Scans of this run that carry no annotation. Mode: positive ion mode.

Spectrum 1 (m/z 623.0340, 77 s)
mass/charge = 183.0610 272.8476 360.7585 368.0019 372.4039 477.9867 478.9848 518.5350 522.7531 527.8510 540.0074 541.8903 621.2255 623.0273
I(rel) = 65.7 71.9 45.8 46.9 56.2 55.2 46.9 65.7 47.9 51.1 72.9 43.8 43.8 100.0

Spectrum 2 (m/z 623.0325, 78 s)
mass/charge = 189.0912 258.0999 274.9365 386.8025 399.8785 415.9848 430.7820 436.0707 442.8085 456.3414 463.2805 506.2427 524.8367 540.0161
I(rel) = 89.2 55.9 55.9 42.3 40.6 48.7 54.1 42.3 60.4 42.3 41.5 62.2 41.5 100.0

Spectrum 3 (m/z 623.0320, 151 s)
mass/charge = 57.9605 232.0841 242.9061 256.9101 423.9280 428.7711 450.4709 479.4766 482.9300 500.9746 540.0080 588.2531 598.6251 623.0353
I(rel) = 58.8 59.8 56.7 77.3 65.0 59.8 59.8 61.9 66.0 60.9 100.0 61.9 60.9 91.8

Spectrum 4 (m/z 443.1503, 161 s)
mass/charge = 125.0584 129.1052 136.0637 150.1401 189.0830 226.1151 231.0980 233.0684 234.0724 240.1382 289.9649 337.1535 389.6813 406.1355
I(rel) = 14.2 14.9 18.1 13.4 14.9 13.6 16.8 100.0 43.8 14.2 18.3 14.9 17.2 18.3

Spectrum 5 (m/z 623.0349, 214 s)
mass/charge = 242.1910 296.1545 312.9037 365.6796 370.0601 393.9739 405.2166 435.7885 499.6896 539.9995 544.3270 558.0115 621.3246 623.0372
I(rel) = 70.6 71.6 62.1 70.6 59.0 81.1 88.5 68.4 68.4 66.4 60.0 100.0 57.9 64.2

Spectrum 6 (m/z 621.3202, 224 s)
mass/charge = 86.0953 91.0391 120.0801 166.8611 239.1934 285.1649 342.2090 386.9901 387.0565 388.2188 397.7269 405.2087 433.0871 478.0108
I(rel) = 41.4 58.6 46.4 49.3 41.4 57.9 45.0 48.6 44.3 42.1 55.0 100.0 46.4 46.4

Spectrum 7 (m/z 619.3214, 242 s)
mass/charge = 120.0829 129.1029 173.0413 175.0816 215.1355 223.1062 224.1019 251.1032 273.0512 279.0287 304.1438 337.0002 475.2639 529.0117
I(rel) = 71.4 81.8 80.5 70.1 92.2 68.8 81.8 70.1 77.9 70.1 100.0 81.8 80.5 84.4

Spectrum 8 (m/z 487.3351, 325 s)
mass/charge = 110.0383 120.8574 151.1159 244.1709 245.1689 246.8815 270.0933 282.1177 285.0609 309.1283 319.1618 332.1138 409.1092 485.2042
I(rel) = 8.6 8.1 8.9 100.0 22.1 7.9 10.9 12.6 11.2 9.6 7.8 8.1 8.1 8.9

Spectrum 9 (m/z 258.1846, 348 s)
mass/charge = 135.9399 147.0720 150.1207 159.0681 160.0733 172.0770 172.1014 175.0626 183.0663 184.0754 185.0830 188.0746 217.1346 258.1862
I(rel) = 9.3 15.5 10.9 100.0 12.2 28.0 14.6 14.6 9.1 36.3 13.7 9.1 9.8 88.3

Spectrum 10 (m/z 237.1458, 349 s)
mass/charge = 63.9001 119.0918 130.0353 133.0698 136.8941 168.0697 168.0765 168.1116 179.0639 180.0660 193.0751 194.0835 194.1183 195.0923
I(rel) = 11.3 16.8 11.7 13.8 12.5 13.0 16.2 15.0 24.7 31.6 65.0 100.0 15.4 30.2

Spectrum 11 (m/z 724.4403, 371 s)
mass/charge = 308.1576 334.8254 401.0004 409.1376 427.5004 436.8060 437.1935 438.2013 439.2021 453.2006 455.1852 475.0258 545.4548 590.8499
I(rel) = 10.8 12.3 12.3 11.0 11.5 15.0 100.0 37.5 17.6 11.2 16.7 13.0 15.0 11.7

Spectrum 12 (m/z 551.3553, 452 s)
mass/charge = 111.0435 143.9862 149.0275 275.1277 277.2104 277.2498 282.1786 301.0595 301.1369 332.9366 354.1406 381.1275 414.3162 551.3587
I(rel) = 14.0 13.8 14.8 13.3 23.8 14.6 13.5 14.4 40.8 14.4 15.5 14.4 13.1 100.0

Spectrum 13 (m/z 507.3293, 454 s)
mass/charge = 86.0972 127.1521 142.0630 149.0266 163.0141 211.0413 230.2466 231.1705 243.1154 253.1927 284.3464 346.3139 437.3002 507.3266
I(rel) = 10.2 12.3 12.1 17.1 10.0 14.7 12.3 16.7 10.5 9.8 10.2 10.9 10.3 100.0

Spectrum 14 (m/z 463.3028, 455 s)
mass/charge = 103.0891 111.0413 123.0811 135.0765 158.8633 161.0631 214.1219 253.0155 277.2218 319.2290 337.1710 353.2058 359.2534 463.3033
I(rel) = 14.2 12.7 12.3 12.9 12.5 15.1 12.3 12.0 12.3 15.9 16.8 12.3 14.6 100.0

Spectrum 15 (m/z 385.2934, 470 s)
mass/charge = 93.0665 95.0812 135.0767 197.1207 203.1411 205.1632 209.1888 215.1735 275.2400 296.1752 305.2022 308.3076 324.3318 385.2939
I(rel) = 15.5 12.0 11.2 16.5 10.8 15.3 11.0 12.7 12.0 10.8 11.6 13.9 12.9 100.0

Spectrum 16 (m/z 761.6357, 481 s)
mass/charge = 165.8589 184.0733 184.1088 185.0747 289.9990 346.7805 391.2826 391.3549 392.3136 393.2617 393.3162 473.1779 491.1952 662.6182
I(rel) = 9.7 100.0 8.6 15.1 8.3 8.2 10.8 11.1 74.4 10.1 23.2 8.2 9.0 12.9

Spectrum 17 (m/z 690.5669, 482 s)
mass/charge = 161.0810 295.0577 300.9011 303.2296 325.1881 362.2744 365.2011 392.2598 392.3141 393.3138 395.2442 439.2898 494.5623 551.5169
I(rel) = 12.8 14.3 15.6 14.1 17.3 13.5 14.1 14.7 100.0 47.4 13.0 14.5 12.8 13.5

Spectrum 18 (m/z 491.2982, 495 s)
mass/charge = 87.0423 90.9766 101.0708 164.9283 206.1210 235.1681 275.0092 280.1623 281.1779 316.9711 413.3186 414.3277 447.1486 491.2954
I(rel) = 11.9 13.6 13.8 14.9 13.4 10.7 11.1 11.1 11.5 10.9 18.5 24.7 11.9 100.0

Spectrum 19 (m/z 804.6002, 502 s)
mass/charge = 133.0874 153.1310 177.1125 184.0747 221.0030 243.0732 268.2537 353.1833 378.3305 386.0870 403.8110 459.2969 473.1554 785.5739
I(rel) = 24.4 20.2 14.7 100.0 15.0 15.0 15.2 18.0 18.2 15.7 16.7 17.2 20.2 16.2

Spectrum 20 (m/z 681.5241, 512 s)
mass/charge = 233.0844 277.1292 293.1109 305.2474 318.1823 332.2657 349.2361 349.2720 351.2501 352.2534 353.2650 354.2697 405.2904 441.2704
I(rel) = 8.9 8.0 7.0 11.5 7.4 8.3 9.5 13.1 100.0 20.6 66.9 11.8 8.2 7.3

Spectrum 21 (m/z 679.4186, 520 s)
mass/charge = 95.0909 133.0868 184.0736 185.0788 206.0440 297.1579 308.2310 319.2650 324.1959 347.2470 359.2088 487.2646 677.1777 679.4171
I(rel) = 3.6 3.2 17.3 5.3 3.5 3.3 3.2 4.7 3.5 3.2 3.4 3.3 3.3 100.0

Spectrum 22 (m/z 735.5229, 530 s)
mass/charge = 85.0986 127.0133 161.0028 177.1128 184.0746 185.0767 203.1468 351.2888 375.2983 409.2927 421.2666 471.7520 591.5341 735.5222
I(rel) = 7.2 7.2 7.1 7.9 54.2 14.9 7.0 7.9 8.3 8.2 10.4 7.3 7.2 100.0

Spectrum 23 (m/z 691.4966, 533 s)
mass/charge = 184.0735 207.1239 349.2240 351.2477 373.2447 377.2615 383.2144 405.3189 413.2206 435.1043 551.4968 630.6548 689.6644 691.4984
I(rel) = 22.5 7.7 7.6 10.5 7.7 10.4 10.6 8.7 7.7 7.9 8.4 7.8 9.7 100.0

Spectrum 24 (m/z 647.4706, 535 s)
mass/charge = 120.0829 184.0791 186.0612 261.1105 293.1826 333.1615 333.2350 333.2787 335.2170 336.2162 420.3545 439.2270 474.6965 647.4724
I(rel) = 10.6 18.1 9.2 11.1 10.3 10.0 9.5 14.6 12.5 9.8 9.3 9.3 10.1 100.0

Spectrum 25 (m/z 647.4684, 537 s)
mass/charge = 161.0885 175.1211 184.0775 207.1353 293.1826 296.1512 333.2745 335.2546 336.2672 349.2782 356.2648 366.2994 391.1501 647.4677
I(rel) = 10.3 11.9 10.9 11.4 12.1 10.8 18.0 14.7 15.7 11.6 12.1 10.5 10.5 100.0

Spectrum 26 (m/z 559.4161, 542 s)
mass/charge = 133.0886 152.1121 208.1063 219.1808 255.1387 301.1804 333.3213 336.2600 372.2162 478.3388 514.3929 517.3206 521.5770 559.4175
I(rel) = 11.7 12.3 12.5 11.9 14.4 11.9 16.2 12.1 12.1 12.3 15.0 30.0 12.1 100.0

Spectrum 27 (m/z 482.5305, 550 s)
mass/charge = 210.2251 216.0959 225.1016 226.2587 229.0088 241.2022 254.2879 258.2730 286.3075 331.2596 347.2210 465.5297 480.5562 482.5268
I(rel) = 14.6 15.0 18.0 20.3 15.5 15.7 21.5 18.0 20.3 14.3 14.8 15.0 28.0 100.0

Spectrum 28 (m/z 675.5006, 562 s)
mass/charge = 175.1318 204.0971 265.2513 304.2483 306.1791 321.2401 347.2473 347.2938 377.2647 384.0947 406.1080 527.3679 673.5879 675.5007
I(rel) = 11.1 14.1 13.7 14.1 11.7 16.4 12.1 16.2 19.3 12.3 11.3 11.5 12.1 100.0

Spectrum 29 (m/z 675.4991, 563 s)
mass/charge = 103.9591 138.1039 159.0041 171.1433 211.0822 247.1194 277.1730 281.0717 282.1592 347.2910 361.2654 393.2925 557.3580 675.5030
I(rel) = 11.1 11.8 14.9 11.1 13.0 11.3 12.0 11.8 11.4 14.2 12.5 10.6 10.7 100.0

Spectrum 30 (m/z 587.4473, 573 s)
mass/charge = 109.1010 136.0464 147.1230 161.0179 187.1528 247.1596 301.1527 313.2766 321.2545 335.2219 428.4091 515.4257 585.4581 587.4474
I(rel) = 13.5 12.3 15.8 14.1 14.1 12.3 12.9 16.8 13.3 12.3 12.1 12.1 11.7 100.0

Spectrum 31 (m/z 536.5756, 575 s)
mass/charge = 81.0710 101.0705 200.1432 214.0056 234.1751 235.1007 239.1995 241.0507 288.9772 338.3405 521.2995 533.3498 534.4245 536.5770
I(rel) = 12.6 13.7 13.1 12.4 13.9 13.9 13.9 12.4 12.2 12.9 13.1 12.6 18.0 100.0

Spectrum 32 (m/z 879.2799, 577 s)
mass/charge = 124.1221 128.1494 190.0080 288.0422 305.9834 392.8543 461.9553 471.1061 471.7950 472.1086 473.1042 474.1046 475.1075 689.7269
I(rel) = 3.1 3.0 3.2 6.0 5.4 3.3 2.7 100.0 2.9 25.7 57.1 18.9 6.4 2.9

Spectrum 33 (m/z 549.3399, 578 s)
mass/charge = 139.0720 161.0618 167.1131 179.0742 184.8920 185.0798 207.0654 225.0746 251.1649 489.3234 491.3374 546.3981 547.3922 549.3398
I(rel) = 27.0 22.6 23.2 33.2 23.2 27.6 45.5 77.7 27.0 34.2 35.7 31.0 33.2 100.0

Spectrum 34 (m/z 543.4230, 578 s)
mass/charge = 45.9170 109.1000 179.0706 185.0821 218.1229 225.0770 226.0795 253.2026 281.1548 299.1522 303.1882 405.3392 500.3926 543.4211
I(rel) = 18.2 25.4 30.1 33.5 21.7 42.2 33.0 20.2 21.1 23.4 20.5 24.9 25.1 100.0

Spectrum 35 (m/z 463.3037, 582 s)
mass/charge = 85.0327 105.0706 133.0996 161.1367 196.1787 235.0957 237.0896 270.2438 293.2545 326.1533 385.3853 417.3286 461.3586 463.2991
I(rel) = 25.2 24.5 20.9 22.0 21.6 20.9 21.6 36.2 24.8 22.3 20.9 23.4 37.6 100.0

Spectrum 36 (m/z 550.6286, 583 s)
mass/charge = 102.0766 124.0890 144.0795 147.1136 148.0844 166.1151 225.0794 255.1358 280.1692 329.2118 379.2135 411.3899 516.4152 550.6265
I(rel) = 14.8 15.1 15.3 15.5 14.8 15.7 13.4 15.1 13.7 13.4 13.9 14.1 17.6 100.0

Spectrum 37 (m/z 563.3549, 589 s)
mass/charge = 151.0711 179.0704 180.0722 197.0825 239.0896 391.2090 392.2131 448.2762 451.2264 452.2322 515.3723 560.3918 561.3956 563.3519
I(rel) = 24.1 100.0 30.4 81.1 19.6 24.5 22.0 36.9 22.2 19.4 21.3 29.4 52.6 76.2

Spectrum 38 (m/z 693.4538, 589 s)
mass/charge = 123.1189 179.1398 184.0707 212.0941 258.1290 379.2406 394.3297 420.3429 484.3782 505.3482 549.4901 575.5060 691.5160 693.4546
I(rel) = 13.9 13.3 23.0 16.4 13.7 13.9 16.4 14.9 13.5 19.6 15.4 14.1 49.7 100.0

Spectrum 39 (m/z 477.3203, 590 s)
mass/charge = 116.0516 124.0891 153.0542 205.1551 253.0621 311.2939 365.1939 387.2893 421.2646 430.8737 431.3495 445.4234 475.3701 477.3216
I(rel) = 10.0 11.0 14.7 7.6 8.2 8.5 14.1 8.0 8.2 7.2 10.3 7.7 10.6 100.0

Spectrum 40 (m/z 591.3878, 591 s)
mass/charge = 95.0872 101.0750 124.0860 124.0989 139.0305 199.0626 241.1594 389.3447 479.2699 522.5361 543.4382 545.4156 588.4199 591.3854
I(rel) = 14.6 13.1 13.9 13.9 12.3 14.6 12.9 12.5 19.8 15.4 14.6 16.2 16.4 100.0

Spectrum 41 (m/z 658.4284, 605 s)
mass/charge = 124.0845 145.1071 200.1406 246.1507 274.1407 292.1553 292.1917 293.1599 310.1644 391.2841 486.2824 546.2995 598.4073 658.4257
I(rel) = 8.6 5.7 5.6 8.2 10.8 7.0 8.8 7.5 8.7 13.8 9.9 11.6 15.1 100.0

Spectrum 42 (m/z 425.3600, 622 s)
mass/charge = 97.0998 105.0684 130.1599 159.0790 187.1066 231.1796 255.0973 305.8206 319.1938 321.3282 324.3241 325.3298 423.1956 425.3615
I(rel) = 13.5 15.4 17.3 23.6 15.4 13.9 17.3 14.6 16.2 15.4 39.7 15.4 13.7 100.0

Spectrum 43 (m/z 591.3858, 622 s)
mass/charge = 213.2650 279.1483 305.2473 315.2923 399.3700 435.2950 455.1618 479.2523 480.2561 482.2926 500.9480 589.3898 589.4341 591.3859
I(rel) = 17.0 18.2 16.2 18.5 23.4 21.7 17.0 17.7 23.9 18.0 17.2 20.9 17.2 100.0

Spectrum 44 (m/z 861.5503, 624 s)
mass/charge = 415.1760 416.1801 471.2411 472.2432 527.2985 528.3036 563.2264 564.2348 581.2378 582.2401 620.2879 637.2970 675.3571 676.3533
I(rel) = 96.3 32.5 76.6 44.8 100.0 20.4 27.1 20.0 32.8 18.2 16.8 18.3 22.4 14.5

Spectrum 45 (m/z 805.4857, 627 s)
mass/charge = 87.1016 93.1259 97.8790 184.0738 251.0938 345.2088 415.1696 443.1432 472.2310 528.2957 529.2448 618.5134 619.2898 641.5177
I(rel) = 12.0 14.3 13.8 100.0 11.8 12.6 17.2 13.6 11.8 16.7 11.8 13.2 19.4 20.2

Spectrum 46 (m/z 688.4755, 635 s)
mass/charge = 205.0864 216.1020 217.1464 233.0825 251.0943 252.1378 269.1036 309.1532 325.1663 543.5165 628.4569 631.4296 686.4694 688.4749
I(rel) = 19.6 18.3 18.3 34.5 24.6 17.8 37.7 25.1 25.7 19.6 44.8 18.1 29.6 100.0

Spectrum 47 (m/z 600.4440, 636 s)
mass/charge = 107.0891 109.0647 151.0728 161.0591 179.0717 189.0540 197.0827 207.0638 225.0786 226.0776 281.1376 299.1475 433.2561 557.4417
I(rel) = 18.2 17.7 30.9 23.0 24.4 22.7 22.0 32.3 100.0 19.9 30.4 19.9 32.3 21.1

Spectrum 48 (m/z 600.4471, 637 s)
mass/charge = 133.0685 151.0965 161.0590 179.0718 195.9087 207.0654 225.0777 226.0797 242.2253 243.0904 264.1207 281.1377 457.4042 545.3757
I(rel) = 10.7 9.4 14.1 20.0 14.5 37.8 100.0 21.6 9.6 9.2 12.2 12.7 10.2 10.1

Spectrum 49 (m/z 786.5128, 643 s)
mass/charge = 114.0995 146.9784 184.0744 185.0778 227.1955 346.1696 347.1729 455.4377 467.2983 504.3484 727.6649 782.5785 784.5801 786.5102
I(rel) = 9.0 11.9 100.0 21.0 9.3 9.0 14.8 10.3 7.9 10.4 7.9 12.8 11.4 37.0

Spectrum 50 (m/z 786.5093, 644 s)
mass/charge = 109.1055 146.9858 184.0744 185.0788 189.1239 251.1314 297.0940 317.0734 644.5874 648.6057 729.5211 783.5783 784.5986 786.5130
I(rel) = 6.6 5.8 100.0 7.1 6.8 6.3 5.9 6.3 6.5 6.1 6.9 6.4 7.2 34.3

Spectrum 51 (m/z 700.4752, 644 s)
mass/charge = 124.0819 136.0532 140.0680 184.0740 231.1311 246.1385 293.1552 320.1450 321.1621 348.2251 363.2848 403.2401 588.3571 700.4724
I(rel) = 8.7 8.0 10.0 100.0 8.9 14.2 8.6 14.0 7.6 7.6 7.9 7.8 7.6 35.7

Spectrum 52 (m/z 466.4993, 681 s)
mass/charge = 83.0609 95.0839 114.0592 157.0973 214.2140 237.1813 240.1662 266.2752 270.2776 385.1823 385.2915 391.2803 450.5178 466.4959
I(rel) = 10.2 18.0 13.3 10.5 10.7 10.3 12.4 11.7 11.7 12.3 11.2 10.3 15.1 100.0

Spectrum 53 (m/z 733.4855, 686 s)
mass/charge = 184.0745 185.0741 238.2633 247.1599 252.0937 279.0838 297.1016 453.4931 591.5356 592.5447 621.3726 673.4555 674.4650 733.4858
I(rel) = 54.4 12.1 12.3 13.1 11.5 11.6 18.5 12.3 19.6 17.5 15.3 12.0 18.0 100.0

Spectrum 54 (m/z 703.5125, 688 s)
mass/charge = 138.9064 162.0440 173.0993 184.0754 227.1360 283.2656 303.1194 307.2691 380.2094 413.2579 591.4011 660.6306 701.4296 703.5080
I(rel) = 16.3 15.7 16.1 100.0 20.9 12.6 14.8 12.6 12.9 13.9 18.7 13.1 14.4 84.5

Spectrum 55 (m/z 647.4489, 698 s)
mass/charge = 150.1086 189.1133 207.1040 229.0682 293.1727 323.1483 323.1768 483.1927 535.3243 536.3345 617.7927 644.0184 645.5471 647.4512
I(rel) = 8.0 8.1 8.0 10.6 9.5 9.6 9.6 8.1 12.0 8.2 9.6 8.2 8.4 100.0

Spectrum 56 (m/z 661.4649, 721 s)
mass/charge = 205.1081 225.0754 305.1849 437.2117 489.3185 495.2692 549.3383 550.3466 551.3236 552.3412 596.7545 607.4011 658.5065 661.4648
I(rel) = 10.1 21.4 10.7 10.7 11.2 26.3 19.3 16.2 22.9 22.2 10.3 12.7 12.1 100.0

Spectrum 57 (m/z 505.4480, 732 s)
mass/charge = 95.0538 121.0670 145.0972 148.9875 155.1124 184.8913 207.0204 278.9518 347.1736 413.3853 471.4141 503.3255 503.4070 503.4625
I(rel) = 92.3 100.0 76.9 88.5 88.5 100.0 75.6 88.5 75.6 75.6 80.8 82.0 84.6 92.3

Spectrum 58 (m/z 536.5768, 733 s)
mass/charge = 95.0866 101.0696 125.1338 137.1032 254.2840 267.0309 271.1721 282.3113 284.2932 291.1301 291.8055 325.1947 451.3906 536.5760
I(rel) = 8.9 9.8 9.3 9.1 13.8 8.9 8.9 10.2 21.2 9.8 10.2 8.9 9.3 100.0

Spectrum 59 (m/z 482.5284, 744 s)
mass/charge = 101.0721 106.0652 116.0571 162.9940 226.1482 226.2289 254.2827 255.2849 282.3142 441.1459 464.5149 465.2727 480.5578 482.5284
I(rel) = 17.0 16.1 14.8 14.3 17.8 17.0 19.8 14.1 18.7 17.8 15.2 14.8 16.1 100.0

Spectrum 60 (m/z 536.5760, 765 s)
mass/charge = 113.0635 127.0826 151.1452 163.1486 167.0075 197.1317 225.2251 256.2646 308.3318 409.3343 417.4089 494.5396 534.5505 536.5761
I(rel) = 16.2 13.5 13.0 13.7 17.9 14.1 13.3 17.9 12.8 12.8 13.0 13.0 17.3 100.0

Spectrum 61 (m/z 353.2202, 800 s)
mass/charge = 106.0651 124.0879 125.0806 129.0962 148.0870 149.0719 161.0532 172.0872 175.0711 189.1158 230.1408 231.1402 254.0317 295.1907
I(rel) = 7.3 27.7 7.0 6.7 100.0 11.5 8.0 11.0 6.9 12.4 74.8 33.6 7.3 6.9

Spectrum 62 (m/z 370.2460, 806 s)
mass/charge = 84.0439 106.0848 124.0876 148.0868 165.1070 232.9238 258.8606 268.2647 272.0209 283.8977 285.8771 290.1174 318.8389 324.3259
I(rel) = 9.6 9.5 100.0 13.9 13.1 10.4 14.5 12.8 8.9 9.8 10.9 10.8 9.3 13.1

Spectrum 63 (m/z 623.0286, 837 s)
mass/charge = 245.9393 432.2316 460.7813 479.7032 488.3225 529.4921 534.6963 542.7471 585.6817 587.4292 597.0118 597.9739 620.8593 623.0347
I(rel) = 91.1 74.7 88.6 94.9 88.6 100.0 69.6 73.4 63.3 65.8 78.5 65.8 64.5 93.6

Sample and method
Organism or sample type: Pseudomonas aeruginosa
Mass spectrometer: maXis
Study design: Pseudomonas aeruginosa strains were grown as cultures with or without bicarbonate, and the agar medium was sampled at positions through its depth and width (3D sectioning) for metabolomics. The design compares several strains (PAO1, PA14, and two cystic fibrosis isolates) with and without bicarbonate, along with medium controls.
Strain: PACF08
Treatment: bicarbonate
Study: Bicarbonate and Pseudomonas 3D
MassIVE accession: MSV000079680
